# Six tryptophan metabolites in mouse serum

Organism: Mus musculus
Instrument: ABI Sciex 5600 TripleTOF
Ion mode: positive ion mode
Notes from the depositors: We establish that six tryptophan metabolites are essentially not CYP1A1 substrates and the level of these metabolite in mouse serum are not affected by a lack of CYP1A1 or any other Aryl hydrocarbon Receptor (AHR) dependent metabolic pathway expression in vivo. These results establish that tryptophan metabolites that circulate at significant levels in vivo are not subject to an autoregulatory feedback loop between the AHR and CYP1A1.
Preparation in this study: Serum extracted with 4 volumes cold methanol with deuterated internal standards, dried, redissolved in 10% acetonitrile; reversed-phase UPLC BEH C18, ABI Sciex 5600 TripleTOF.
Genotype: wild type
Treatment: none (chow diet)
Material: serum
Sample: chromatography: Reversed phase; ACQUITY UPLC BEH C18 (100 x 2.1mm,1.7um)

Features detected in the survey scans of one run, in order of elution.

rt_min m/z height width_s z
9.28 759.3059 1.1e3 10 -
9.28 759.1945 1.1e3 10 -
9.28 975.8194 1.1e3 10 -
9.28 918.5051 1.1e3 10 -
9.28 975.9637 1.0e3 10 -
9.28 918.6294 9.5e2 13 -
9.28 975.6756 9.5e2 10 -
9.28 759.0815 9.2e2 10 -
9.28 918.3756 9.1e2 10 2
9.28 918.2483 8.5e2 13 -
9.28 816.4487 7.6e2 13 3
9.28 853.7186 6.7e2 10 -
9.28 854.4693 6.3e2 16 -
9.28 683.4728 6.2e2 13 -
9.28 683.3760 6.2e2 10 -
9.28 816.3386 5.8e2 10 3
9.28 325.1622 5.8e2 18 -
9.28 982.9168 5.7e2 13 -
9.28 873.9256 5.6e2 13 -
9.28 975.5288 5.3e2 18 -
9.28 735.1059 4.2e2 10 -
9.28 983.0442 4.2e2 10 -
9.28 285.1080 3.8e2 26 -
9.28 237.1088 2.5e2 10 -
9.28 278.6057 1.4e2 16 -
9.28 56.0111 1.3e2 26 -
9.33 295.1513 2.6e3 10 -
9.33 982.7857 5.7e2 10 -
9.33 273.1700 5.3e2 13 -
9.33 545.7246 4.2e2 26 -
9.33 288.1131 3.5e2 26 -
9.33 873.8125 3.5e2 16 -
9.33 983.6701 2.6e2 13 -
9.33 584.0754 1.9e2 23 -
9.33 546.7885 1.9e2 21 -
9.37 560.2617 2.7e3 28 1
9.37 307.1267 1.0e3 16 2
9.37 784.9352 1.0e3 13 2
9.37 276.1033 7.0e2 26 2
9.37 535.2697 6.8e2 16 2
9.37 811.3900 6.5e2 16 2
9.37 795.9252 5.9e2 10 2
9.37 524.7446 5.5e2 10 -
9.37 306.1260 5.0e2 21 -
9.37 286.6134 5.0e2 26 -
9.37 224.1262 4.9e2 16 -
9.37 551.1989 4.4e2 21 -
9.37 792.9126 3.7e2 13 -
9.37 554.7473 3.6e2 16 -
9.37 520.2702 3.6e2 18 -
9.37 355.2611 2.4e2 21 -
9.37 557.2521 2.1e2 26 -
9.37 346.1982 2.0e2 16 -
9.37 502.2590 1.9e2 18 -
9.37 61.0392 1.3e2 73 -
9.41 569.2090 2.8e3 26 1
9.41 533.3246 2.6e3 16 1
9.41 542.7539 2.2e3 13 2
9.41 369.1882 1.9e3 10 -
9.41 554.2463 1.8e3 18 1
9.41 800.4001 1.3e3 13 2
9.41 296.6168 8.8e2 16 -
9.41 628.2491 8.1e2 10 1
9.41 507.3133 8.1e2 18 1
9.41 572.2174 7.9e2 18 -
9.41 308.1251 6.8e2 10 -
9.41 669.4018 6.7e2 18 -
9.41 267.0983 6.2e2 36 -
9.41 553.7454 6.1e2 13 -
9.41 347.2061 6.0e2 16 -
9.41 297.1185 5.7e2 10 -
9.41 277.6257 5.7e2 16 -
9.41 298.1407 5.5e2 18 -
9.41 826.8548 3.8e2 10 -
9.41 807.4253 3.7e2 18 -
9.41 527.2868 3.7e2 21 -
9.41 279.1565 3.3e2 36 -
9.41 450.2657 3.1e2 23 -
9.41 574.2162 3.1e2 31 -
9.41 570.7189 3.1e2 16 -
9.41 534.2505 2.8e2 13 -
9.41 478.7528 2.7e2 26 -
9.41 552.2022 2.6e2 13 -
9.41 561.7291 2.1e2 10 -
9.41 291.1538 1.9e2 18 -
9.41 799.4004 1.9e2 26 -
9.41 249.1108 1.6e2 28 -
9.45 251.1249 1.9e3 10 -
9.45 211.1322 6.5e2 8 -
9.45 822.3836 4.8e2 10 -
9.45 486.6373 4.1e2 26 -
9.45 122.0957 2.3e2 101 -
9.45 265.1791 2.2e2 16 -
9.45 53.0134 1.4e2 75 -
9.45 126.9625 1.4e2 36 -
9.50 201.1122 1.8e3 10 -
9.50 341.1937 7.0e2 23 -
9.50 315.1780 1.8e2 13 -
9.50 368.2112 1.7e2 21 -
9.54 250.1424 1.3e2 16 -
